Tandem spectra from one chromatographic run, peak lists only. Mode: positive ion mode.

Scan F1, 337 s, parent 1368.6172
69.000 -- 9
155.049 -- 100
209.091 -- 9
215.077 -- 21
241.092 -- 23
299.187 -- 11
301.118 -- 29
301.201 -- 11
317.201 -- 15
327.134 -- 17
387.158 -- 19
413.174 -- 10
473.199 -- 14
1368.633 -- 9

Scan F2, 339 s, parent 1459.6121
155.048 -- 33
156.051 -- 6
215.074 -- 6
241.092 -- 9
301.117 -- 9
302.121 -- 3
327.134 -- 6
387.159 -- 5
388.162 -- 3
413.174 -- 3
473.198 -- 3
1455.658 -- 3
1456.664 -- 5
1459.611 -- 100

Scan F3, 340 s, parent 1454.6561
155.048 -- 100
156.051 -- 9
215.074 -- 18
241.092 -- 29
259.104 -- 9
301.117 -- 33
327.134 -- 25
345.145 -- 11
387.158 -- 26
413.175 -- 13
473.197 -- 15
499.216 -- 7
559.238 -- 8
1454.653 -- 15

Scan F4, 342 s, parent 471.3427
95.056 -- 95
107.057 -- 66
119.059 -- 77
121.075 -- 81
133.076 -- 79
135.092 -- 72
147.093 -- 78
159.094 -- 92
161.111 -- 100
173.112 -- 100
175.127 -- 84
185.113 -- 76
187.128 -- 100
451.314 -- 85

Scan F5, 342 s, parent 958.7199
435.321 -- 23
449.300 -- 19
450.305 -- 12
451.314 -- 19
453.332 -- 40
454.335 -- 18
471.343 -- 24
472.347 -- 12
489.294 -- 100
490.299 -- 36
491.309 -- 71
492.314 -- 22
493.325 -- 58
494.330 -- 17

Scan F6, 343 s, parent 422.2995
130.040 -- 4
182.076 -- 3
183.084 -- 15
196.093 -- 6
198.109 -- 100
199.113 -- 17
352.218 -- 5

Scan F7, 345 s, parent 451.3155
95.056 -- 5
133.076 -- 6
135.092 -- 5
147.093 -- 6
159.095 -- 7
173.111 -- 8
185.112 -- 6
187.128 -- 5
201.144 -- 5
203.161 -- 5
296.238 -- 5
435.319 -- 6
449.298 -- 100
451.309 -- 11

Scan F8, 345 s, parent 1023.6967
465.333 -- 5
466.335 -- 4
483.344 -- 8
484.346 -- 12
485.352 -- 4
501.353 -- 5
502.359 -- 5
523.337 -- 100
524.341 -- 33
525.343 -- 8

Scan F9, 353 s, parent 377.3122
142.054 -- 8
149.109 -- 13
157.079 -- 100
158.083 -- 13
159.094 -- 51
160.097 -- 7
171.096 -- 12
183.097 -- 8
197.113 -- 8
237.148 -- 9
251.166 -- 11
252.171 -- 14
253.180 -- 12
377.312 -- 75

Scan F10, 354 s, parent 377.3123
95.056 -- 11
142.054 -- 10
149.109 -- 12
157.079 -- 100
159.095 -- 55
171.096 -- 12
211.129 -- 11
235.131 -- 12
249.150 -- 14
250.157 -- 12
251.164 -- 18
253.179 -- 11
375.296 -- 16
377.313 -- 57

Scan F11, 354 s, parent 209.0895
77.006 -- 11
78.015 -- 11
79.022 -- 11
80.017 -- 4
95.018 -- 6
104.022 -- 14
105.018 -- 14
106.036 -- 100
107.038 -- 5
155.062 -- 5
209.089 -- 41

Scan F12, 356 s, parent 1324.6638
83.018 -- 17
155.048 -- 100
169.065 -- 95
173.059 -- 13
183.082 -- 15
187.077 -- 15
241.092 -- 25
255.108 -- 38
259.104 -- 13
269.124 -- 25
273.121 -- 22
341.150 -- 16
355.166 -- 13
359.161 -- 14

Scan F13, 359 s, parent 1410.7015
155.048 -- 100
169.065 -- 91
173.060 -- 11
183.082 -- 16
187.077 -- 14
241.092 -- 28
255.108 -- 43
259.104 -- 12
269.125 -- 20
273.120 -- 17
341.150 -- 22
355.166 -- 14
359.162 -- 17
1410.697 -- 11

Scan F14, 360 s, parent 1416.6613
155.048 -- 19
156.051 -- 4
169.065 -- 16
170.068 -- 5
173.058 -- 2
241.090 -- 5
255.106 -- 6
256.113 -- 3
273.123 -- 3
341.146 -- 3
355.166 -- 3
359.165 -- 4
481.204 -- 3
1416.659 -- 100

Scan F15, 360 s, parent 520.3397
174.034 -- 12
228.086 -- 95
229.091 -- 20
230.100 -- 10
284.152 -- 100
285.155 -- 21
349.195 -- 8
393.223 -- 8
395.203 -- 7
396.210 -- 8
436.243 -- 9
450.260 -- 18
451.266 -- 45
452.271 -- 14

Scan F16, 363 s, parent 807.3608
95.020 -- 3
113.032 -- 13
135.017 -- 34
247.079 -- 96
248.083 -- 14
359.138 -- 100
360.142 -- 21
471.195 -- 55
472.199 -- 14
583.250 -- 24
584.254 -- 8
695.306 -- 14
696.308 -- 6
807.360 -- 53

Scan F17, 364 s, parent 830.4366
95.019 -- 27
113.033 -- 100
114.036 -- 5
115.047 -- 5
184.053 -- 29
207.083 -- 6
225.095 -- 9
315.188 -- 8
443.235 -- 28
444.236 -- 9
827.452 -- 8
827.529 -- 7
828.532 -- 8
830.435 -- 18

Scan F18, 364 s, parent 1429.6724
83.018 -- 6
155.047 -- 32
156.051 -- 6
169.065 -- 37
170.068 -- 10
183.082 -- 8
187.078 -- 7
255.110 -- 15
259.102 -- 5
269.124 -- 6
273.121 -- 5
341.152 -- 5
355.167 -- 7
1429.671 -- 100

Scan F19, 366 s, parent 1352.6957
83.018 -- 14
155.048 -- 44
169.065 -- 100
183.082 -- 36
187.077 -- 15
201.093 -- 9
255.108 -- 33
269.125 -- 27
273.120 -- 15
287.136 -- 14
341.151 -- 10
355.168 -- 14
373.178 -- 12
1352.697 -- 10

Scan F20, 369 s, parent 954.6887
137.035 -- 7
151.125 -- 7
155.048 -- 25
283.156 -- 11
295.158 -- 6
297.246 -- 13
433.305 -- 51
434.309 -- 17
451.316 -- 100
452.320 -- 31
453.324 -- 6
469.327 -- 31
470.331 -- 10
491.310 -- 13

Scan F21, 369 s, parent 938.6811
151.125 -- 23
155.048 -- 22
267.161 -- 16
297.173 -- 31
433.305 -- 41
435.320 -- 100
436.324 -- 32
437.335 -- 30
451.316 -- 60
452.320 -- 19
453.331 -- 30
470.358 -- 54
471.361 -- 19
475.315 -- 43

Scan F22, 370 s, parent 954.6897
155.048 -- 24
299.188 -- 26
315.220 -- 17
339.185 -- 30
433.305 -- 52
434.309 -- 19
435.319 -- 18
451.316 -- 100
452.317 -- 33
453.331 -- 35
469.327 -- 45
489.294 -- 35
491.310 -- 72
495.306 -- 44

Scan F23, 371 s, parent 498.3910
109.074 -- 3
121.075 -- 4
135.091 -- 4
159.095 -- 5
161.110 -- 4
355.216 -- 50
356.220 -- 18
435.320 -- 3
451.313 -- 4
495.305 -- 100
496.308 -- 53
496.413 -- 11

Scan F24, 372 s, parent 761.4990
109.073 -- 7
155.085 -- 5
229.127 -- 6
263.223 -- 8
277.203 -- 9
337.263 -- 6
491.370 -- 100
492.373 -- 31
493.376 -- 5
531.404 -- 8
545.418 -- 37
546.423 -- 13
613.482 -- 29
614.485 -- 17

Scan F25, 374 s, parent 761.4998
155.084 -- 7
263.222 -- 9
277.202 -- 10
337.263 -- 7
491.370 -- 100
492.372 -- 32
493.377 -- 6
531.403 -- 8
545.419 -- 30
546.421 -- 12
613.482 -- 32
614.486 -- 13
759.480 -- 8
761.499 -- 7

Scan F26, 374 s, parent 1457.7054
83.018 -- 12
101.030 -- 7
155.049 -- 25
169.065 -- 39
170.069 -- 12
183.082 -- 17
184.084 -- 5
201.093 -- 5
255.109 -- 16
269.126 -- 8
287.137 -- 6
355.164 -- 8
477.330 -- 10
1457.704 -- 100

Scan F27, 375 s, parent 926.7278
95.056 -- 7
151.125 -- 16
269.176 -- 12
295.230 -- 6
299.189 -- 26
437.336 -- 100
438.340 -- 34
439.343 -- 6
455.347 -- 45
456.351 -- 15
472.374 -- 92
473.377 -- 29
477.330 -- 57
478.333 -- 6

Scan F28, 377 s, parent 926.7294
137.035 -- 17
299.189 -- 8
437.336 -- 28
438.339 -- 18
455.347 -- 13
456.350 -- 8
472.376 -- 18
473.299 -- 92
473.376 -- 8
474.303 -- 33
475.312 -- 14
477.331 -- 100
478.336 -- 26
479.343 -- 9

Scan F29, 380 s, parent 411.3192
145.078 -- 7
147.057 -- 5
173.075 -- 100
174.079 -- 12
175.091 -- 24
187.092 -- 7
191.087 -- 90
192.090 -- 10
213.110 -- 5
215.126 -- 7
231.123 -- 5
393.306 -- 17
394.308 -- 6
411.318 -- 6

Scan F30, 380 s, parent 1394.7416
83.018 -- 24
155.048 -- 18
169.065 -- 100
183.082 -- 88
187.076 -- 19
201.093 -- 20
255.109 -- 17
269.125 -- 47
283.143 -- 27
287.139 -- 17
301.153 -- 17
355.168 -- 13
369.182 -- 16
387.193 -- 16

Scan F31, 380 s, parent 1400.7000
101.031 -- 4
155.050 -- 4
169.064 -- 14
170.069 -- 7
183.081 -- 16
187.077 -- 4
269.124 -- 8
270.128 -- 5
283.140 -- 4
301.157 -- 5
355.173 -- 4
677.437 -- 4
757.472 -- 4
1400.705 -- 100

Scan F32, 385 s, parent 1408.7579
83.018 -- 20
101.032 -- 17
115.048 -- 16
155.046 -- 19
169.065 -- 100
183.081 -- 91
187.078 -- 16
201.094 -- 28
215.111 -- 14
269.125 -- 46
283.142 -- 24
287.137 -- 19
301.153 -- 15
387.191 -- 15

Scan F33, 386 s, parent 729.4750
109.073 -- 21
259.152 -- 98
260.157 -- 18
337.262 -- 16
351.247 -- 17
491.310 -- 100
491.370 -- 36
492.311 -- 29
492.372 -- 17
493.321 -- 20
613.483 -- 45
726.476 -- 30
727.465 -- 71
729.478 -- 43

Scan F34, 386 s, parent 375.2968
135.091 -- 12
157.079 -- 38
195.099 -- 20
197.112 -- 16
209.113 -- 33
210.122 -- 13
222.126 -- 11
223.131 -- 19
235.135 -- 39
236.140 -- 19
249.148 -- 72
250.157 -- 56
251.162 -- 51
375.298 -- 100

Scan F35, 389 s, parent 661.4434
191.160 -- 11
285.210 -- 21
287.225 -- 14
301.204 -- 11
303.221 -- 35
315.184 -- 42
316.190 -- 13
341.198 -- 17
357.194 -- 11
359.213 -- 11
507.307 -- 16
509.322 -- 15
659.433 -- 29
661.443 -- 100

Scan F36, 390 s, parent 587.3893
86.066 -- 18
87.050 -- 13
173.133 -- 100
174.135 -- 11
182.134 -- 62
200.146 -- 28
210.131 -- 17
228.143 -- 15
229.127 -- 87
230.130 -- 12
314.222 -- 17
343.202 -- 22
428.295 -- 24
542.370 -- 14

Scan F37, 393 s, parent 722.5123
145.078 -- 38
147.094 -- 47
159.095 -- 71
161.112 -- 45
173.111 -- 66
201.146 -- 100
203.160 -- 44
219.157 -- 87
285.207 -- 53
289.133 -- 46
303.219 -- 42
423.319 -- 37
433.305 -- 64
451.316 -- 48

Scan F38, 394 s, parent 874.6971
191.087 -- 5
377.313 -- 100
378.316 -- 29
379.319 -- 4
393.308 -- 7
395.324 -- 11
396.327 -- 3
411.319 -- 4
429.331 -- 7
451.313 -- 7

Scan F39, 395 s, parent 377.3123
107.058 -- 8
121.075 -- 8
135.092 -- 5
142.054 -- 5
149.109 -- 13
157.079 -- 100
158.082 -- 17
159.094 -- 64
171.095 -- 9
195.100 -- 5
197.114 -- 6
211.130 -- 5
251.163 -- 6
377.313 -- 65

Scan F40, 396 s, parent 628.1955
223.047 -- 57
224.048 -- 12
225.028 -- 24
266.986 -- 16
281.039 -- 19
284.997 -- 38
299.050 -- 44
300.049 -- 10
341.008 -- 9
355.061 -- 100
356.061 -- 33
357.060 -- 19
359.022 -- 24
371.093 -- 20

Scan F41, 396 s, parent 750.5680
145.078 -- 25
159.094 -- 22
161.109 -- 20
201.145 -- 64
219.158 -- 100
433.305 -- 40
451.316 -- 35
492.376 -- 24
514.385 -- 34
515.391 -- 15
532.406 -- 19
614.487 -- 21
653.475 -- 52
654.483 -- 25

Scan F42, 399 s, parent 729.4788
109.074 -- 16
259.153 -- 72
260.157 -- 17
337.263 -- 16
425.224 -- 23
491.311 -- 100
491.365 -- 22
492.314 -- 44
493.325 -- 96
494.329 -- 24
531.401 -- 27
573.486 -- 35
726.477 -- 14
727.490 -- 66

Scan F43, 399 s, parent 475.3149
191.159 -- 4
321.173 -- 100
322.176 -- 23
323.183 -- 3
339.183 -- 41
340.188 -- 8
341.195 -- 4
415.315 -- 6
475.310 -- 4

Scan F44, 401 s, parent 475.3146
93.040 -- 3
121.075 -- 4
133.077 -- 5
135.091 -- 4
159.095 -- 3
191.161 -- 7
203.163 -- 4
205.180 -- 4
321.172 -- 100
322.176 -- 24
339.183 -- 44
340.187 -- 12
475.315 -- 6

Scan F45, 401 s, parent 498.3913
81.038 -- 24
95.056 -- 10
137.109 -- 25
155.063 -- 8
191.160 -- 9
197.113 -- 9
211.130 -- 19
239.128 -- 8
253.181 -- 100
254.182 -- 23
281.178 -- 9
299.190 -- 55
300.191 -- 10
495.340 -- 18

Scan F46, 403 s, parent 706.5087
161.112 -- 13
191.161 -- 20
199.129 -- 16
269.213 -- 12
337.207 -- 14
367.234 -- 19
379.292 -- 33
551.325 -- 14
571.472 -- 12
663.462 -- 14
671.483 -- 21
703.513 -- 100
704.515 -- 54
706.503 -- 14

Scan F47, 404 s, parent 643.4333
123.090 -- 4
137.109 -- 5
177.032 -- 7
191.160 -- 8
327.218 -- 4
341.199 -- 5
343.213 -- 5
453.328 -- 5
491.309 -- 37
492.313 -- 13
493.327 -- 14
494.328 -- 5
641.417 -- 15
643.434 -- 100

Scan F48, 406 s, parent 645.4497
123.092 -- 2
177.031 -- 9
191.161 -- 3
339.182 -- 3
343.214 -- 3
345.236 -- 2
473.298 -- 3
491.310 -- 37
492.314 -- 17
493.325 -- 31
494.328 -- 11
642.425 -- 2
643.434 -- 43
645.450 -- 100

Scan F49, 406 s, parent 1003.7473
133.076 -- 2
147.095 -- 2
299.190 -- 2
301.205 -- 2
335.247 -- 3
413.263 -- 2
491.324 -- 2
615.451 -- 2
633.465 -- 2
643.444 -- 2
645.446 -- 5
689.512 -- 3
1001.693 -- 4
1003.750 -- 100

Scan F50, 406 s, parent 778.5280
109.074 -- 15
184.055 -- 14
245.101 -- 13
319.145 -- 11
323.262 -- 24
361.280 -- 28
401.188 -- 13
573.488 -- 40
574.488 -- 19
679.437 -- 18
697.455 -- 26
775.506 -- 17
776.579 -- 12
778.528 -- 100

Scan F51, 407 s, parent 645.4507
177.032 -- 12
191.160 -- 3
473.297 -- 4
491.310 -- 52
492.311 -- 17
493.323 -- 7
494.333 -- 2
642.418 -- 2
643.434 -- 17
645.449 -- 100

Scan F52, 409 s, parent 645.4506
95.055 -- 3
177.031 -- 10
191.160 -- 4
325.203 -- 3
343.213 -- 4
345.230 -- 2
473.303 -- 6
491.311 -- 50
492.312 -- 17
493.322 -- 8
494.326 -- 2
642.427 -- 3
643.433 -- 14
645.450 -- 100

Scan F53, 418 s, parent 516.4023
81.038 -- 16
109.074 -- 7
122.083 -- 7
123.091 -- 6
137.109 -- 13
163.089 -- 7
253.180 -- 7
271.192 -- 6
272.200 -- 38
273.204 -- 7
300.196 -- 5
301.204 -- 100
302.208 -- 20
318.206 -- 15

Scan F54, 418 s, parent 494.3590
216.085 -- 6
260.112 -- 4
274.129 -- 4
329.161 -- 3
357.194 -- 5
369.224 -- 5
370.229 -- 6
371.235 -- 2
410.263 -- 3
424.280 -- 12
425.286 -- 4
476.350 -- 8
477.353 -- 2
494.360 -- 100

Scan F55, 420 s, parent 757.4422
142.925 -- 10
149.111 -- 8
261.206 -- 22
263.223 -- 11
317.236 -- 10
335.250 -- 7
337.265 -- 22
461.199 -- 22
477.195 -- 20
597.490 -- 64
598.491 -- 30
599.498 -- 19
615.502 -- 12
757.443 -- 100

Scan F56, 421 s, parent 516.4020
81.038 -- 8
122.082 -- 6
123.091 -- 6
137.109 -- 15
148.103 -- 6
163.091 -- 5
191.161 -- 6
253.177 -- 6
255.196 -- 8
271.191 -- 12
272.199 -- 40
301.205 -- 100
302.209 -- 23
318.206 -- 8

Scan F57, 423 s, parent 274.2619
88.046 -- 14
102.062 -- 5
117.041 -- 5
149.070 -- 7
187.128 -- 5
191.115 -- 5
254.236 -- 8
256.250 -- 22
272.186 -- 7
272.223 -- 6
274.261 -- 100

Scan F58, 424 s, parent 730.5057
259.228 -- 17
261.208 -- 27
272.245 -- 21
276.255 -- 100
277.258 -- 20
337.265 -- 22
491.310 -- 16
530.492 -- 32
548.503 -- 25
597.487 -- 83
598.491 -- 37
619.467 -- 22
635.465 -- 37
727.499 -- 16

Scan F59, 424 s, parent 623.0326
191.164 -- 5
331.941 -- 6
351.955 -- 10
393.960 -- 13
413.975 -- 10
415.964 -- 10
455.981 -- 12
475.990 -- 19
477.990 -- 26
540.005 -- 76
541.014 -- 6
558.018 -- 19
621.421 -- 7
623.031 -- 100

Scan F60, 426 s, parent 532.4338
135.057 -- 18
149.073 -- 6
151.053 -- 19
219.122 -- 7
276.254 -- 9
343.290 -- 37
344.293 -- 6
345.303 -- 8
441.368 -- 7
451.352 -- 19
452.357 -- 9
469.363 -- 100
470.366 -- 32
471.370 -- 7

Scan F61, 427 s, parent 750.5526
496.321 -- 1
750.552 -- 100

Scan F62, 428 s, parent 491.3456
119.058 -- 3
121.074 -- 3
135.093 -- 2
245.208 -- 2
253.029 -- 7
254.031 -- 2
309.092 -- 10
337.267 -- 2
365.161 -- 9
421.229 -- 2
441.332 -- 3
489.307 -- 2
489.343 -- 2
491.346 -- 100

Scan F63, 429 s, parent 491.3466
123.052 -- 5
147.094 -- 5
151.051 -- 4
202.149 -- 7
253.028 -- 74
309.094 -- 73
310.100 -- 6
337.270 -- 5
365.158 -- 100
366.160 -- 12
383.171 -- 7
421.230 -- 11
489.297 -- 6
491.344 -- 75

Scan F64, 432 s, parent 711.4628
123.091 -- 13
277.203 -- 36
278.205 -- 12
337.262 -- 20
491.311 -- 100
492.317 -- 30
493.323 -- 15
495.260 -- 14
551.327 -- 19
599.507 -- 23
613.482 -- 59
614.481 -- 31
615.490 -- 13
709.488 -- 18

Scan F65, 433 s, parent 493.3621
133.077 -- 4
154.988 -- 4
193.064 -- 2
237.093 -- 2
253.027 -- 8
263.224 -- 4
309.092 -- 9
310.096 -- 3
337.261 -- 7
365.161 -- 7
491.296 -- 3
491.337 -- 7
491.402 -- 4
493.362 -- 100

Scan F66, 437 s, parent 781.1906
225.042 -- 3
286.994 -- 3
299.051 -- 9
301.048 -- 5
355.062 -- 13
356.062 -- 10
357.059 -- 9
358.058 -- 6
360.020 -- 3
361.017 -- 4
372.091 -- 3
373.088 -- 5
431.082 -- 4
781.189 -- 100

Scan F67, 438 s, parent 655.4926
105.041 -- 7
122.070 -- 6
151.053 -- 6
191.159 -- 8
205.177 -- 7
282.267 -- 12
310.298 -- 9
317.199 -- 16
319.214 -- 7
337.263 -- 9
373.223 -- 6
652.498 -- 9
653.475 -- 100
655.489 -- 62

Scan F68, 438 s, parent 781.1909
223.046 -- 10
299.048 -- 8
300.051 -- 5
301.049 -- 7
341.008 -- 4
355.061 -- 16
356.061 -- 10
357.060 -- 12
359.019 -- 4
360.020 -- 3
371.093 -- 4
373.090 -- 7
431.078 -- 3
781.191 -- 100

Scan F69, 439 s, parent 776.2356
184.055 -- 24
223.046 -- 42
266.986 -- 14
281.045 -- 18
284.996 -- 23
299.050 -- 48
355.060 -- 100
356.062 -- 31
357.066 -- 14
359.019 -- 46
371.094 -- 46
429.080 -- 21
773.515 -- 33
774.522 -- 19

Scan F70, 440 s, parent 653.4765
191.162 -- 4
282.265 -- 5
299.296 -- 6
310.299 -- 5
311.302 -- 3
317.198 -- 25
318.205 -- 3
327.325 -- 7
373.226 -- 6
565.565 -- 7
566.569 -- 4
650.496 -- 5
651.492 -- 11
653.476 -- 100

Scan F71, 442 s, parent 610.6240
122.070 -- 6
281.284 -- 33
282.267 -- 100
283.270 -- 19
299.295 -- 65
300.297 -- 10
309.313 -- 28
310.301 -- 92
311.302 -- 24
327.327 -- 53
328.329 -- 15
565.565 -- 52
566.570 -- 16
607.463 -- 8

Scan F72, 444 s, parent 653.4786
265.091 -- 7
281.286 -- 16
282.268 -- 32
299.297 -- 15
309.318 -- 10
310.300 -- 25
317.199 -- 23
327.330 -- 14
373.224 -- 8
565.561 -- 23
566.559 -- 10
650.474 -- 12
651.492 -- 15
653.478 -- 100

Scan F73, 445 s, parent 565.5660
122.072 -- 4
281.283 -- 15
282.267 -- 89
283.270 -- 22
299.294 -- 18
300.298 -- 5
309.315 -- 18
310.300 -- 100
311.303 -- 23
327.327 -- 21
328.329 -- 5
565.562 -- 4

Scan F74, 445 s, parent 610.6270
122.071 -- 8
205.048 -- 7
281.282 -- 30
282.267 -- 100
283.272 -- 22
299.294 -- 51
300.299 -- 10
309.315 -- 29
310.301 -- 84
311.303 -- 24
327.327 -- 62
328.333 -- 11
565.563 -- 41
566.572 -- 16

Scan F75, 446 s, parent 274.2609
70.031 -- 7
88.045 -- 16
230.235 -- 11
256.250 -- 11
257.255 -- 5
274.260 -- 100

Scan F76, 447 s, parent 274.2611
88.045 -- 11
106.057 -- 12
110.070 -- 4
133.075 -- 6
191.068 -- 4
254.232 -- 6
256.250 -- 14
274.260 -- 100

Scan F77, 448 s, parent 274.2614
70.031 -- 7
88.046 -- 9
105.041 -- 6
106.059 -- 4
112.051 -- 5
179.068 -- 4
233.114 -- 8
256.247 -- 17
257.251 -- 10
274.261 -- 100

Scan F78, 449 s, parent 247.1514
95.057 -- 7
105.041 -- 6
108.033 -- 6
124.061 -- 100
148.066 -- 15
149.063 -- 7
165.091 -- 14
190.103 -- 6

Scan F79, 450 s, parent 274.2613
88.046 -- 10
105.043 -- 6
106.062 -- 7
205.054 -- 5
254.231 -- 5
256.248 -- 12
257.256 -- 8
274.260 -- 100

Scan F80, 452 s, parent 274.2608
88.046 -- 4
102.064 -- 6
191.063 -- 7
205.048 -- 5
230.231 -- 5
254.232 -- 7
256.247 -- 15
274.261 -- 100

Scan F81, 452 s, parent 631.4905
105.041 -- 6
176.046 -- 9
193.069 -- 6
205.056 -- 7
236.077 -- 13
319.214 -- 11
325.158 -- 6
375.243 -- 8
469.367 -- 6
572.506 -- 8
629.359 -- 9
629.473 -- 72
629.539 -- 17
631.490 -- 100

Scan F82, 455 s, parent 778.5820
89.031 -- 3
90.022 -- 4
118.060 -- 5
122.070 -- 5
137.071 -- 5
355.063 -- 3
387.207 -- 3
437.192 -- 3
573.481 -- 5
655.488 -- 4
775.444 -- 3
775.548 -- 6
776.509 -- 4
778.587 -- 100

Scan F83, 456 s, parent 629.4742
193.068 -- 7
210.031 -- 6
266.986 -- 6
282.263 -- 8
313.258 -- 6
317.196 -- 17
318.196 -- 6
327.221 -- 7
373.233 -- 8
627.339 -- 8
627.382 -- 7
627.442 -- 12
627.532 -- 16
629.474 -- 100

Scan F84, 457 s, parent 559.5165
101.032 -- 4
105.040 -- 5
118.064 -- 5
159.056 -- 4
160.038 -- 4
191.009 -- 4
193.066 -- 4
197.063 -- 4
197.102 -- 4
255.141 -- 5
499.267 -- 4
502.486 -- 4
557.489 -- 22
559.516 -- 100

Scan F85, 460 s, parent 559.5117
105.042 -- 8
133.993 -- 3
176.042 -- 4
178.079 -- 3
184.960 -- 4
269.115 -- 3
277.127 -- 3
323.138 -- 3
337.172 -- 3
501.458 -- 6
557.217 -- 3
557.362 -- 4
557.488 -- 19
559.513 -- 100

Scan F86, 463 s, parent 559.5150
105.042 -- 5
123.057 -- 3
160.035 -- 6
176.045 -- 4
181.064 -- 3
205.050 -- 5
264.255 -- 6
277.124 -- 3
279.115 -- 3
365.181 -- 3
557.307 -- 3
557.436 -- 5
557.483 -- 14
559.516 -- 100

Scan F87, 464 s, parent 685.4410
122.037 -- 6
133.994 -- 6
151.088 -- 6
209.068 -- 6
277.206 -- 5
353.102 -- 6
437.183 -- 4
565.557 -- 10
575.501 -- 5
622.039 -- 6
683.314 -- 5
683.541 -- 8
685.439 -- 100

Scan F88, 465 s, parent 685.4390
123.014 -- 6
137.108 -- 5
179.121 -- 5
277.204 -- 7
282.262 -- 6
285.106 -- 5
295.102 -- 5
589.491 -- 9
622.029 -- 8
682.281 -- 5
683.359 -- 5
683.423 -- 6
683.624 -- 6
685.437 -- 100

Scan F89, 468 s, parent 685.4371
122.070 -- 7
133.993 -- 9
176.047 -- 5
184.959 -- 5
255.102 -- 7
282.271 -- 7
589.483 -- 5
622.029 -- 10
683.396 -- 6
683.490 -- 7
683.535 -- 7
683.573 -- 7
683.636 -- 6
685.434 -- 100

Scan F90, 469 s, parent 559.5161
121.072 -- 4
123.017 -- 4
162.027 -- 4
175.132 -- 3
181.064 -- 4
255.105 -- 3
345.236 -- 3
483.380 -- 5
499.271 -- 3
539.514 -- 5
557.256 -- 5
557.388 -- 4
557.486 -- 6
559.516 -- 100

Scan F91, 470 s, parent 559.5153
160.038 -- 2
162.025 -- 4
176.046 -- 2
183.040 -- 2
192.986 -- 3
197.059 -- 3
221.100 -- 2
335.212 -- 3
348.140 -- 2
556.323 -- 4
557.301 -- 4
557.417 -- 3
557.492 -- 4
559.515 -- 100

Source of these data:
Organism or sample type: Agaricus albolutescens
Mass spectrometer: impact HD
Sample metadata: setting: wild collected, mushroom festival, rural; extract: methanol; material: mushroom fruiting body tissue
Project: Mount Pisgah Mushrooms 2019 Samples
Accession: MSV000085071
